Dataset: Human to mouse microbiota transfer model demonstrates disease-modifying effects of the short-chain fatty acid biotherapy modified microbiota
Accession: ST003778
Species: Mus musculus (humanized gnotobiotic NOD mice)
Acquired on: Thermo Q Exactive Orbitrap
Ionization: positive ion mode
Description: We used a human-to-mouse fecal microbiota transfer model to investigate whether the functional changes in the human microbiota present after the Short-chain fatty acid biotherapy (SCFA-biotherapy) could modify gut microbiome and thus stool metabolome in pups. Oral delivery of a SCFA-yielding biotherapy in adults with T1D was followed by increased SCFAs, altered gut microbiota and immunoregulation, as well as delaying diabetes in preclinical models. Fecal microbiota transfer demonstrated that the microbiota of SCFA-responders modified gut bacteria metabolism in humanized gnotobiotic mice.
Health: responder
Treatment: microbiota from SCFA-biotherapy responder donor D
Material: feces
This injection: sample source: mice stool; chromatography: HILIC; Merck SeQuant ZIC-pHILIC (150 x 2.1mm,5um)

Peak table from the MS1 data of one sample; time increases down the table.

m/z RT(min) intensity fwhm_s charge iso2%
293.0638 7.94 1.8e6 17 - -
333.1567 7.94 1.7e6 14 - -
354.1668 7.94 1.4e6 29 - -
253.0710 7.94 1.4e6 24 - -
235.0604 7.94 1.2e6 15 - -
358.2174 7.94 1.1e6 13 - -
120.0559 7.95 4.0e6 10 - -
245.1020 7.95 1.4e6 18 - -
134.0815 7.95 1.3e6 11 - -
598.2877 7.97 1.4e6 16 - -
488.2720 7.97 1.0e6 25 - -
159.0768 7.97 9.9e5 14 - -
238.1079 7.98 2.9e6 21 - -
228.1073 7.98 2.0e6 88 - -
361.1587 7.98 1.5e6 16 - -
115.0504 7.98 1.3e6 15 - -
298.1480 7.98 1.1e6 11 - -
268.1049 8.00 3.7e6 14 - -
316.1526 8.00 2.8e6 50 - -
361.2090 8.00 2.3e6 62 - -
435.2716 8.00 2.1e6 18 - -
301.0861 8.00 1.2e6 21 - -
238.0826 8.01 1.5e6 21 - -
140.0709 8.01 1.4e6 19 - -
171.0850 8.01 1.1e6 22 - -
370.2087 8.01 1.0e6 25 - -
189.0876 8.03 4.5e6 13 - -
246.1340 8.03 2.9e6 45 - -
171.1132 8.03 2.4e6 162 - -
408.2134 8.03 2.2e6 38 - -
198.0437 8.03 1.6e6 30 - -
132.0445 8.03 1.5e6 12 - -
220.1086 8.03 1.5e6 16 - -
211.1194 8.03 1.4e6 10 - -
182.0487 8.03 1.3e6 22 - -
318.0976 8.03 1.0e6 11 - -
498.3406 8.03 9.6e5 30 - -
128.0495 8.04 3.6e6 13 - -
208.1003 8.04 2.1e6 20 - -
186.1132 8.04 1.8e6 30 - -
